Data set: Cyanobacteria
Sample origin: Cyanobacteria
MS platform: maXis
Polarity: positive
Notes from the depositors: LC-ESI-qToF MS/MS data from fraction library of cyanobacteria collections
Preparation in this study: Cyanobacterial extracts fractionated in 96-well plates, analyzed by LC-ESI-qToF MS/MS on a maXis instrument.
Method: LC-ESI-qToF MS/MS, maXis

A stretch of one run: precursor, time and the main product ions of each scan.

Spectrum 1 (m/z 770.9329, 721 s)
ions <- data.frame(mzs = c(108.080, 158.964, 226.949, 227.958, 362.928, 430.911, 441.267, 498.902, 566.885, 634.876),
  intensities = c(100, 19, 69, 14, 14, 33, 19, 14, 19, 27))

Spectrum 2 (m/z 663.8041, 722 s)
ions <- data.frame(mzs = c(158.965, 226.951, 327.077, 383.138, 439.205, 440.200, 495.269, 496.269, 497.268, 608.397),
  intensities = c(16, 31, 18, 46, 61, 21, 100, 22, 16, 33))

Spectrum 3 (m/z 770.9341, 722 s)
ions <- data.frame(mzs = c(108.080, 158.962, 226.951, 362.927, 430.920, 441.756, 498.902, 566.893, 634.877, 685.438),
  intensities = c(100, 8, 44, 13, 15, 8, 18, 11, 12, 15))

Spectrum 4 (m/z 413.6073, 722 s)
ions <- data.frame(mzs = c(144.080, 145.083, 268.300, 270.318, 271.332, 352.325, 353.225, 371.165, 372.203, 411.335),
  intensities = c(100, 12, 15, 22, 7, 6, 5, 10, 6, 5))

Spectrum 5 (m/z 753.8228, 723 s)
ions <- data.frame(mzs = c(94.063, 226.951, 419.249, 447.903, 495.272, 685.435, 686.439, 687.441, 750.531, 751.538),
  intensities = c(10, 7, 6, 8, 7, 100, 54, 14, 6, 6))

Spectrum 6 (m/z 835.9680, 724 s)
ions <- data.frame(mzs = c(158.964, 173.078, 174.082, 175.122, 176.142, 226.952, 430.909, 566.896, 634.877, 703.865),
  intensities = c(11, 100, 8, 11, 8, 34, 10, 16, 9, 7))

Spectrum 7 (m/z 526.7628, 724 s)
ions <- data.frame(mzs = c(184.887, 226.957, 235.202, 253.217, 480.518, 481.418, 522.597, 523.597, 524.361, 524.591),
  intensities = c(25, 28, 37, 40, 63, 45, 32, 100, 26, 27))

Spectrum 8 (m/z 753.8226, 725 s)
ions <- data.frame(mzs = c(94.064, 226.950, 228.124, 243.949, 685.434, 686.437, 687.439, 703.449, 722.956, 751.519),
  intensities = c(16, 8, 5, 5, 100, 34, 13, 5, 5, 8))

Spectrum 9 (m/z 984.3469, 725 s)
ions <- data.frame(mzs = c(226.951, 317.125, 321.238, 322.242, 503.405, 504.409, 685.434, 686.438, 687.441, 982.566),
  intensities = c(8, 8, 43, 10, 100, 40, 40, 22, 10, 8))

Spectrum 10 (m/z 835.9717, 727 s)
ions <- data.frame(mzs = c(159.003, 173.122, 174.125, 227.007, 228.016, 295.207, 567.035, 635.046, 685.618, 703.040),
  intensities = c(26, 100, 13, 52, 17, 11, 36, 14, 14, 17))

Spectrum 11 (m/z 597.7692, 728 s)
ions <- data.frame(mzs = c(227.065, 279.335, 280.339, 281.345, 341.420, 492.798, 529.695, 530.701, 595.691, 595.772),
  intensities = c(9, 100, 25, 6, 17, 7, 16, 10, 33, 13))

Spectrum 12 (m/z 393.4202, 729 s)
ions <- data.frame(mzs = c(151.110, 159.044, 223.240, 270.944, 325.314, 329.407, 351.352, 361.859, 391.393, 391.446),
  intensities = c(52, 51, 58, 100, 59, 51, 62, 58, 80, 41))

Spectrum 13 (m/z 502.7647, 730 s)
ions <- data.frame(mzs = c(45.917, 125.170, 165.157, 227.069, 228.077, 371.348, 433.159, 457.531, 500.445, 501.046),
  intensities = c(71, 70, 82, 79, 85, 100, 71, 78, 73, 67))

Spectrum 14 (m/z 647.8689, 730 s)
ions <- data.frame(mzs = c(207.152, 227.011, 235.191, 236.193, 319.307, 321.318, 475.535, 519.501, 601.666, 645.649),
  intensities = c(43, 25, 100, 26, 26, 34, 27, 24, 22, 44))

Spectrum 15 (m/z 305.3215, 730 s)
ions <- data.frame(mzs = c(82.118, 91.078, 179.184, 198.176, 211.027, 237.171, 239.017, 303.173, 303.223, 305.324),
  intensities = c(46, 53, 37, 37, 47, 44, 39, 43, 100, 79))

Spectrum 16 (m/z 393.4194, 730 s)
ions <- data.frame(mzs = c(89.946, 135.040, 159.003, 188.152, 189.133, 254.200, 281.063, 348.736, 391.168, 391.239),
  intensities = c(75, 83, 100, 72, 83, 65, 85, 67, 83, 85))

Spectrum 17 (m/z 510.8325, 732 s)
ions <- data.frame(mzs = c(226.953, 257.267, 441.301, 466.496, 507.322, 508.325, 508.547, 508.581, 508.791, 509.327),
  intensities = c(44, 35, 47, 30, 31, 64, 100, 58, 35, 35))

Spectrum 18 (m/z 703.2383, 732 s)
ions <- data.frame(mzs = c(158.962, 226.949, 249.142, 289.181, 303.190, 362.923, 376.252, 430.913, 495.265, 498.909),
  intensities = c(39, 100, 23, 19, 18, 40, 18, 72, 24, 16))

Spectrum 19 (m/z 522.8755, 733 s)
ions <- data.frame(mzs = c(216.925, 226.945, 296.343, 329.320, 361.150, 385.170, 480.511, 520.344, 520.576, 521.321),
  intensities = c(50, 59, 35, 37, 35, 52, 48, 41, 55, 100))

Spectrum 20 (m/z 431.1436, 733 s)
ions <- data.frame(mzs = c(139.072, 158.963, 226.951, 227.956, 311.291, 362.982, 415.252, 428.233, 429.210, 429.320),
  intensities = c(7, 19, 100, 12, 23, 8, 10, 12, 7, 12))

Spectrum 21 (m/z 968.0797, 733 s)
ions <- data.frame(mzs = c(226.952, 362.937, 420.892, 629.239, 630.246, 631.244, 688.256, 689.265, 690.259, 691.268),
  intensities = c(19, 16, 14, 54, 19, 11, 23, 100, 36, 16))

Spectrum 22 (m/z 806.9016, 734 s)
ions <- data.frame(mzs = c(150.128, 158.963, 226.952, 242.045, 243.052, 291.119, 362.924, 496.147, 497.153, 528.172),
  intensities = c(43, 34, 89, 61, 36, 37, 44, 100, 61, 88))

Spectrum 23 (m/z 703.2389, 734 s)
ions <- data.frame(mzs = c(158.964, 226.950, 227.953, 249.147, 362.929, 377.267, 430.913, 498.899, 566.896, 701.532),
  intensities = c(55, 100, 24, 33, 19, 20, 52, 22, 22, 25))

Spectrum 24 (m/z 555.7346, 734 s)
ions <- data.frame(mzs = c(51.922, 226.247, 275.163, 355.130, 516.849, 552.364, 552.604, 553.425, 553.616, 553.885),
  intensities = c(47, 61, 43, 45, 43, 100, 58, 52, 51, 60))

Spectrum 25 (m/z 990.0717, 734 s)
ions <- data.frame(mzs = c(226.955, 362.921, 635.228, 636.225, 637.223, 679.217, 680.215, 711.250, 787.840, 855.822),
  intensities = c(26, 35, 100, 26, 54, 13, 15, 42, 22, 12))

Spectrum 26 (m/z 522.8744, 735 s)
ions <- data.frame(mzs = c(204.989, 254.284, 270.318, 283.257, 319.904, 455.320, 480.511, 488.352, 520.585, 521.354),
  intensities = c(52, 46, 75, 45, 46, 97, 100, 44, 58, 52))

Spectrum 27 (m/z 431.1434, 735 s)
ions <- data.frame(mzs = c(158.963, 226.950, 265.076, 295.149, 311.295, 313.109, 362.925, 415.242, 429.245, 429.388),
  intensities = c(30, 100, 7, 8, 7, 7, 9, 14, 8, 7))

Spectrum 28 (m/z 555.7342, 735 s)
ions <- data.frame(mzs = c(158.966, 226.949, 294.939, 301.223, 310.351, 496.848, 552.616, 553.369, 553.440, 553.613),
  intensities = c(65, 48, 61, 59, 53, 56, 83, 75, 51, 100))

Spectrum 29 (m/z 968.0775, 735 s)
ions <- data.frame(mzs = c(158.964, 226.950, 347.141, 430.907, 629.245, 630.247, 688.260, 689.266, 690.265, 691.268),
  intensities = c(10, 15, 9, 11, 24, 14, 46, 100, 51, 14))

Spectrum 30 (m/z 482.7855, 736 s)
ions <- data.frame(mzs = c(230.126, 253.150, 282.310, 420.251, 436.503, 441.298, 442.304, 480.306, 480.514, 481.261),
  intensities = c(10, 8, 7, 8, 8, 47, 16, 9, 53, 100))

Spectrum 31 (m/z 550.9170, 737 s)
ions <- data.frame(mzs = c(254.287, 283.317, 309.216, 464.515, 470.432, 481.260, 483.265, 548.382, 548.473, 548.846),
  intensities = c(57, 49, 55, 80, 49, 81, 54, 52, 100, 49))

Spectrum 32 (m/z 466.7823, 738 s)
ions <- data.frame(mzs = c(127.146, 172.126, 174.938, 208.074, 226.950, 227.956, 243.120, 265.959, 268.305, 421.223),
  intensities = c(57, 62, 64, 65, 100, 59, 57, 83, 56, 58))

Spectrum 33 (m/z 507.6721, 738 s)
ions <- data.frame(mzs = c(213.074, 251.160, 252.165, 254.282, 353.318, 437.236, 438.248, 439.146, 441.304, 505.284),
  intensities = c(14, 100, 22, 36, 15, 33, 14, 15, 19, 15))

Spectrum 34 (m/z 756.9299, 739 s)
ions <- data.frame(mzs = c(227.007, 321.075, 352.988, 385.303, 431.024, 544.504, 655.544, 685.615, 753.682, 754.742),
  intensities = c(100, 46, 49, 50, 50, 46, 48, 56, 45, 45))

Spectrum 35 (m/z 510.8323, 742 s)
ions <- data.frame(mzs = c(226.952, 441.299, 471.108, 492.548, 507.331, 507.801, 508.332, 508.540, 508.581, 509.299),
  intensities = c(34, 59, 36, 43, 40, 51, 52, 62, 100, 31))

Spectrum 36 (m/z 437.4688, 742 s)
ions <- data.frame(mzs = c(131.152, 155.114, 165.010, 184.882, 240.261, 283.726, 284.175, 301.965, 303.977, 372.166),
  intensities = c(88, 98, 90, 100, 90, 92, 92, 88, 96, 92))

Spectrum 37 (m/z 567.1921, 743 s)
ions <- data.frame(mzs = c(158.962, 226.951, 294.937, 341.247, 362.927, 363.936, 364.945, 430.917, 522.550, 565.424),
  intensities = c(23, 85, 25, 23, 100, 12, 13, 32, 8, 13))

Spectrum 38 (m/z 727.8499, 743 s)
ions <- data.frame(mzs = c(226.948, 230.169, 252.875, 401.261, 430.910, 431.922, 685.434, 686.435, 724.246, 725.764),
  intensities = c(19, 11, 16, 13, 14, 11, 100, 37, 12, 12))

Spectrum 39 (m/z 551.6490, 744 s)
ions <- data.frame(mzs = c(135.008, 298.322, 303.159, 348.016, 464.515, 465.249, 520.605, 548.568, 549.316, 549.429),
  intensities = c(61, 67, 81, 59, 93, 60, 58, 89, 58, 100))

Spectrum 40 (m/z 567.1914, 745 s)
ions <- data.frame(mzs = c(158.962, 226.951, 254.280, 294.939, 341.242, 362.925, 430.914, 510.558, 564.354, 565.349),
  intensities = c(36, 72, 17, 22, 19, 100, 48, 15, 18, 13))

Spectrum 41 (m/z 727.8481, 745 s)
ions <- data.frame(mzs = c(226.950, 243.942, 249.914, 371.166, 389.266, 401.261, 685.442, 686.444, 687.450, 688.437),
  intensities = c(56, 29, 35, 26, 29, 28, 100, 75, 48, 38))

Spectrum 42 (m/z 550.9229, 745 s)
ions <- data.frame(mzs = c(107.965, 130.162, 135.004, 254.284, 294.944, 319.143, 453.187, 481.265, 547.433, 548.870),
  intensities = c(47, 52, 49, 62, 40, 40, 41, 100, 55, 42))

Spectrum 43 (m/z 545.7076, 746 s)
ions <- data.frame(mzs = c(125.111, 165.020, 226.948, 232.977, 243.939, 264.170, 270.984, 345.013, 481.266, 542.284),
  intensities = c(43, 47, 42, 46, 42, 42, 100, 45, 92, 43))

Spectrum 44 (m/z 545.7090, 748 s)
ions <- data.frame(mzs = c(130.159, 135.001, 216.927, 226.963, 267.181, 428.884, 481.260, 482.250, 497.392, 543.385),
  intensities = c(46, 47, 36, 48, 43, 45, 100, 51, 43, 40))

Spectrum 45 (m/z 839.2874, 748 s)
ions <- data.frame(mzs = c(158.964, 226.952, 294.936, 362.923, 430.910, 566.889, 567.895, 634.878, 702.863, 770.857),
  intensities = c(33, 100, 11, 21, 15, 36, 22, 26, 28, 14))

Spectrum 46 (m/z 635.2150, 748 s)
ions <- data.frame(mzs = c(158.962, 226.950, 226.980, 227.958, 362.925, 430.913, 569.309, 587.435, 589.476, 593.448),
  intensities = c(55, 89, 17, 28, 100, 90, 18, 16, 25, 13))

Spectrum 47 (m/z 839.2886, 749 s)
ions <- data.frame(mzs = c(158.964, 226.951, 294.934, 362.928, 430.917, 498.896, 566.889, 634.874, 702.863, 770.857),
  intensities = c(12, 100, 7, 21, 16, 25, 41, 25, 28, 18))

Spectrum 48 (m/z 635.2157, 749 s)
ions <- data.frame(mzs = c(158.963, 226.950, 283.264, 294.938, 311.292, 362.926, 430.914, 498.895, 499.906, 569.308),
  intensities = c(43, 100, 18, 13, 18, 70, 64, 28, 13, 13))

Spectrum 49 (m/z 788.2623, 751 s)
ions <- data.frame(mzs = c(122.096, 158.964, 216.926, 226.950, 243.941, 447.901, 513.888, 515.883, 566.886, 786.460),
  intensities = c(15, 22, 13, 100, 11, 14, 13, 19, 20, 13))
